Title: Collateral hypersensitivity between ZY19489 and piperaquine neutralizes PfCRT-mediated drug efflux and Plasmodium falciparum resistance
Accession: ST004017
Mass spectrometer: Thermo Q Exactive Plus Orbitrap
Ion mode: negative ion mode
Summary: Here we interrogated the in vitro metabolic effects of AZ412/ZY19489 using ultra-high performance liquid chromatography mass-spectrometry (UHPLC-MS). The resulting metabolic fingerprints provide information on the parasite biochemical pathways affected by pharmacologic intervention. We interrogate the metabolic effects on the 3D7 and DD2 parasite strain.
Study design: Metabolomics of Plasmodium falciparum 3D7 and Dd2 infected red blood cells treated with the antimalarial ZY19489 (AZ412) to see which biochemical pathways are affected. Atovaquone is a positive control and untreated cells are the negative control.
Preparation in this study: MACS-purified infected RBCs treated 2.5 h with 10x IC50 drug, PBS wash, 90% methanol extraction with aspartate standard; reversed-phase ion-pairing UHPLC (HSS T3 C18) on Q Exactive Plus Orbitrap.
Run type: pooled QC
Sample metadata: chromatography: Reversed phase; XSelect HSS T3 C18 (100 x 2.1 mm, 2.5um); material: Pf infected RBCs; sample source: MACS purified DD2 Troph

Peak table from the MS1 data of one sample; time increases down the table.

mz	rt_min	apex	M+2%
378.229	19.61	3.1e5	-
611.538	19.61	1.6e5	-
607.506	19.61	1.4e5	-
406.243	19.61	1.0e5	-
336.255	19.61	8.1e4	-
408.310	19.62	4.5e5	-
723.565	19.62	3.8e5	-
609.522	19.62	3.1e5	-
668.486	19.62	2.9e5	-
716.535	19.62	2.5e5	-
625.517	19.62	2.5e5	-
637.454	19.62	2.3e5	-
721.550	19.62	2.2e5	-
688.492	19.62	2.0e5	-
684.616	19.62	1.9e5	-
544.287	19.62	1.5e5	-
663.471	19.62	1.4e5	-
545.283	19.62	1.4e5	-
709.513	19.62	1.2e5	-
526.495	19.62	1.0e5	-
402.340	19.62	9.7e4	-
362.284	19.62	9.4e4	-
681.518	19.62	9.2e4	-
662.476	19.62	8.6e4	-
594.413	19.62	8.5e4	-
632.465	19.62	8.0e4	-
627.533	19.62	7.7e4	-
271.203	19.62	7.5e4	-
666.471	19.63	4.5e5	-
501.277	19.63	4.5e5	-
313.214	19.63	4.3e5	-
430.256	19.63	3.6e5	-
690.508	19.63	3.2e5	-
576.402	19.63	3.1e5	-
757.511	19.63	2.8e5	-
471.293	19.63	2.7e5	-
386.328	19.63	2.5e5	-
422.295	19.63	2.4e5	-
719.534	19.63	2.3e5	-
665.523	19.63	1.9e5	-
543.225	19.63	1.8e5	-
624.460	19.63	1.7e5	-
675.603	19.63	1.5e5	-
649.554	19.63	1.5e5	-
403.237	19.63	1.4e5	-
648.460	19.63	1.4e5	-
583.506	19.63	1.4e5	-
664.455	19.63	1.3e5	-
718.503	19.63	1.2e5	-
692.486	19.63	1.2e5	-
694.575	19.63	1.2e5	-
515.292	19.63	1.1e5	-
663.507	19.63	1.0e5	-
465.237	19.63	1.0e5	-
691.502	19.63	9.9e4	-
433.335	19.63	9.9e4	-
555.475	19.63	9.5e4	-
356.318	19.63	9.5e4	-
298.239	19.63	8.8e4	-
431.274	19.63	8.4e4	-
680.486	19.63	8.0e4	-
678.471	19.63	7.9e4	-
656.486	19.63	7.6e4	-
372.312	19.63	7.3e4	-
664.491	19.63	6.6e4	-
344.224	19.64	6.5e5	-
667.502	19.64	5.4e5	-
449.264	19.64	4.1e5	-
652.492	19.64	3.3e5	-
500.281	19.64	2.9e5	-
716.557	19.64	1.7e5	-
565.207	19.64	1.2e5	-
487.301	19.64	1.2e5	-
680.596	19.64	9.1e4	-
402.265	19.64	7.5e4	-
543.291	19.64	7.1e4	-
720.519	19.64	6.8e4	-
338.234	19.65	3.3e5	-
568.434	19.65	1.6e5	-
634.481	19.65	1.6e5	-
527.480	19.65	1.3e5	-
665.487	19.65	1.3e5	-
425.230	19.65	1.1e5	-
675.533	19.65	1.0e5	-
707.497	19.65	1.0e5	-
707.534	19.65	7.4e4	-
429.278	19.65	6.9e4	-
367.273	19.66	5.2e5	-
398.211	19.66	2.7e5	34
336.291	19.66	2.5e5	-
475.281	19.66	1.4e5	-
593.527	19.66	1.1e5	-
371.327	19.66	1.1e5	-
377.209	19.66	9.7e4	-
739.560	19.66	7.7e4	-
703.539	19.67	5.0e5	-
359.293	19.67	4.3e5	-
260.187	19.67	3.3e5	-
636.460	19.67	2.2e5	-
441.407	19.67	1.7e5	-
